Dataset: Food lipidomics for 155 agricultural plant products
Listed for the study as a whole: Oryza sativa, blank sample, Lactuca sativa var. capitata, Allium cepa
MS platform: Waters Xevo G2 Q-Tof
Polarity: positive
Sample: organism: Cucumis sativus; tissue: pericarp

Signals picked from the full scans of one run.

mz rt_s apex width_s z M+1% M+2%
424.791 191 4.3e3 11 2 61 -
371.314 192 4.5e3 8 - - -
828.579 192 1.7e3 12 1 41 -
856.524 193 1.3e5 7 1 53 -
784.547 193 4.5e4 10 1 48 -
826.594 193 3.4e4 7 1 49 -
430.801 193 8.9e3 7 2 53 -
422.804 193 7.8e3 9 2 47 -
339.268 193 2.7e3 9 - - -
779.523 195 5.6e3 10 1 40 -
592.455 197 2.5e4 7 - - -
575.428 197 1.3e4 8 1 43 -
395.365 197 9.4e3 13 1 30 -
594.462 197 2.1e3 6 - - -
1166.878 197 1.8e3 10 - - -
1171.835 197 1.7e3 9 - - -
790.558 199 2.6e3 11 - - -
738.505 200 1.1e4 7 - - -
425.797 200 5.1e3 7 2 52 -
338.341 202 5.7e4 7 1 26 -
594.471 202 4.7e4 6 1 43 -
397.382 202 2.2e4 6 - - -
587.445 202 2.9e3 19 - - -
404.776 202 2.5e3 9 - - -
599.432 202 2.0e3 10 - - -
611.469 202 1.9e3 7 - - -
840.548 202 1.7e3 11 - - -
334.266 202 1.7e3 12 - - -
858.538 204 6.8e4 6 1 47 19
755.522 204 9.7e3 8 1 52 -
857.517 204 5.7e3 6 - - -
640.519 204 1.7e3 7 - - -
969.558 206 6.5e3 5 - - -
419.315 207 3.9e3 13 - - -
551.422 208 5.3e5 7 1 41 -
568.426 208 8.5e4 7 - - -
569.431 208 7.6e4 7 1 32 6
953.566 208 2.6e4 7 - - -
533.415 208 9.8e3 9 1 42 -
459.360 208 9.0e3 7 - - -
554.435 208 7.4e3 7 - - -
345.257 208 6.2e3 9 - - -
429.316 208 4.8e3 9 - - -
717.527 208 3.3e3 9 1 46 -
413.799 208 3.0e3 7 - - -
219.175 208 1.8e3 9 - - -
724.490 210 1.0e5 6 1 49 -
595.470 210 1.7e4 7 1 45 -
707.462 210 1.5e4 6 1 43 11
765.519 210 9.7e3 6 - - -
740.519 210 4.0e3 5 1 66 -
627.474 210 3.6e3 5 - - -
399.346 210 2.7e3 7 - - -
549.405 210 2.6e3 17 1 32 -
834.537 212 1.5e5 6 1 49 -
995.644 212 9.4e3 7 - - -
752.521 212 3.4e3 6 - - -
850.545 215 4.0e4 7 1 44 -
833.517 215 2.9e4 7 - - -
778.538 217 1.5e6 8 1 47 -
782.545 217 5.5e3 10 - - -
573.488 219 7.1e4 8 1 44 -
764.535 219 1.5e4 8 - - -
1490.013 219 6.5e3 13 1 67 -
777.505 219 2.1e3 14 - - -
726.508 221 1.5e5 11 1 46 19
1487.019 221 2.5e4 11 1 97 -
597.490 221 2.4e4 11 1 38 13
709.482 221 2.3e4 7 - - -
766.544 221 2.0e4 9 - - -
758.501 221 5.8e3 11 - - -
848.564 221 4.3e3 13 - - -
772.548 221 2.0e3 13 - - -
551.425 223 1.2e5 9 1 45 10
852.560 223 7.4e4 7 1 50 -
575.503 223 4.7e4 11 1 41 -
754.539 223 3.4e4 9 1 48 12
569.433 223 2.0e4 9 1 22 6
767.542 223 1.7e4 7 - - -
798.565 223 2.0e3 15 1 31 -
451.357 225 1.1e4 7 - - -
1501.047 225 2.8e3 11 1 90 -
849.588 225 1.7e3 13 - - -
792.562 227 3.1e6 9 1 52 15
780.553 227 8.0e5 11 1 48 -
613.482 227 3.2e5 6 - - -
696.541 227 5.8e4 13 - - -
775.536 227 3.7e4 11 - - -
335.258 227 2.6e4 6 - - -
833.588 227 1.9e4 9 1 71 -
596.477 227 8.5e3 11 - - -
337.273 227 6.7e3 9 - - -
777.536 227 6.2e3 6 - - -
738.507 230 2.0e5 6 1 48 -
1465.033 230 5.6e4 11 1 92 43
764.545 230 3.9e4 9 - - -
1477.038 230 3.5e4 11 - - -
862.570 230 2.3e4 9 1 56 -
747.515 230 2.1e4 11 - - -
1539.071 230 8.5e3 6 - - -
1460.017 230 3.7e3 9 1 117 -
427.377 230 2.4e3 11 - - -
780.703 230 1.7e3 9 - - -
932.631 232 5.0e5 6 1 54 -
702.506 232 1.2e5 9 1 43 -
728.523 232 4.3e4 9 1 49 -
573.487 232 3.4e4 9 1 41 -
1492.055 232 1.4e4 13 - - -
743.537 232 9.7e3 11 - - -
599.503 232 7.1e3 11 - - -
711.495 232 7.1e3 13 1 57 -
1519.073 232 2.8e3 11 - - -
768.560 234 6.3e4 8 1 50 19
429.372 234 4.2e4 8 1 43 -
698.554 234 2.9e4 8 - - -
774.563 234 3.6e3 6 - - -
760.516 234 3.0e3 13 - - -
958.647 236 3.6e4 6 1 59 -
1441.035 236 1.3e4 7 1 109 -
756.553 238 1.9e6 9 1 45 11
1480.074 238 3.0e4 9 1 40 20
1538.119 238 2.0e4 7 1 93 45
1438.026 238 1.8e4 9 1 43 -
1534.101 238 7.6e3 7 - - -
814.606 238 6.0e3 11 - - -
782.567 241 6.1e5 11 1 47 13
714.506 241 4.7e5 9 1 44 -
794.576 241 3.6e5 9 1 49 16
1470.060 241 4.6e4 11 - - -
615.497 241 4.1e4 11 - - -
1428.011 241 4.0e4 11 1 84 -
1496.070 241 2.3e4 7 1 80 42
1402.003 241 1.6e4 7 - - -
744.551 241 1.5e4 11 1 41 -
1455.031 241 1.4e4 11 - - -
1463.038 241 9.7e3 9 1 98 -
1506.083 241 5.1e3 9 1 55 -
617.500 241 3.8e3 11 - - -
1494.069 241 3.5e3 19 - - -
1559.119 241 2.5e3 7 - - -
1566.145 241 2.2e3 7 - - -
740.522 243 1.7e5 13 - - -
704.520 243 1.1e5 9 1 44 12
1443.046 243 3.8e4 11 1 97 41
577.517 243 3.6e4 11 1 40 -
575.501 243 3.3e4 9 1 39 -
1469.061 243 2.7e4 11 - - -
742.530 243 2.3e4 15 - - -
687.495 243 2.2e4 9 1 45 10
749.532 243 2.0e4 11 1 40 -
1427.013 243 1.0e4 11 - - -
880.593 243 5.0e3 13 - - -
1522.089 243 4.4e3 13 - - -
603.533 243 2.8e3 13 - - -
840.622 243 2.6e3 8 - - -
1531.098 243 2.4e3 9 - - -
934.645 245 9.6e4 13 - - -
757.451 245 2.2e3 20 - - -
732.552 247 2.3e4 8 - - -
690.502 247 4.9e3 8 1 44 -
413.799 247 3.9e3 13 - - -
322.266 247 3.4e3 6 - - -
734.556 247 3.0e3 13 - - -
826.596 247 2.9e3 8 1 52 -
903.563 247 2.1e3 15 - - -
392.777 247 1.7e3 15 - - -
1514.124 249 7.2e3 7 - - -
601.517 249 5.4e3 9 1 29 -
754.559 249 3.7e3 13 - - -
1541.133 249 3.4e3 7 - - -
1528.127 249 2.8e3 9 - - -
758.567 251 2.0e6 11 1 46 12
770.574 251 1.7e5 7 1 48 14
1516.132 251 6.8e4 11 1 93 46
730.535 251 2.2e4 9 1 43 -
680.520 251 1.3e4 9 1 40 -
551.502 251 9.7e3 11 - - -
816.620 251 9.7e3 13 - - -
1421.060 251 7.2e3 7 - - -
1473.080 251 5.8e3 11 - - -
758.928 251 4.7e3 7 - - -
313.273 251 2.4e3 9 - - -
1513.123 251 2.2e3 11 - - -
1431.056 251 1.8e3 20 - - -
716.520 254 5.4e5 9 - - -
960.659 254 1.1e5 7 1 58 20
796.590 254 7.8e4 9 1 54 14
1432.039 254 6.1e4 11 1 86 -
718.528 254 6.0e4 13 1 19 -
1475.089 254 5.5e4 9 1 47 -
1495.076 254 6.1e3 15 1 82 -
619.527 254 4.9e3 7 - - -
758.329 254 1.9e3 15 - - -
951.581 256 1.7e4 13 - - -
1447.070 256 6.3e3 15 1 78 36
905.508 256 3.4e3 9 - - -
617.498 256 2.4e3 11 - - -
579.532 258 1.1e5 6 1 43 -
706.536 258 1.7e4 12 - - -
1509.112 258 1.0e4 6 1 77 -
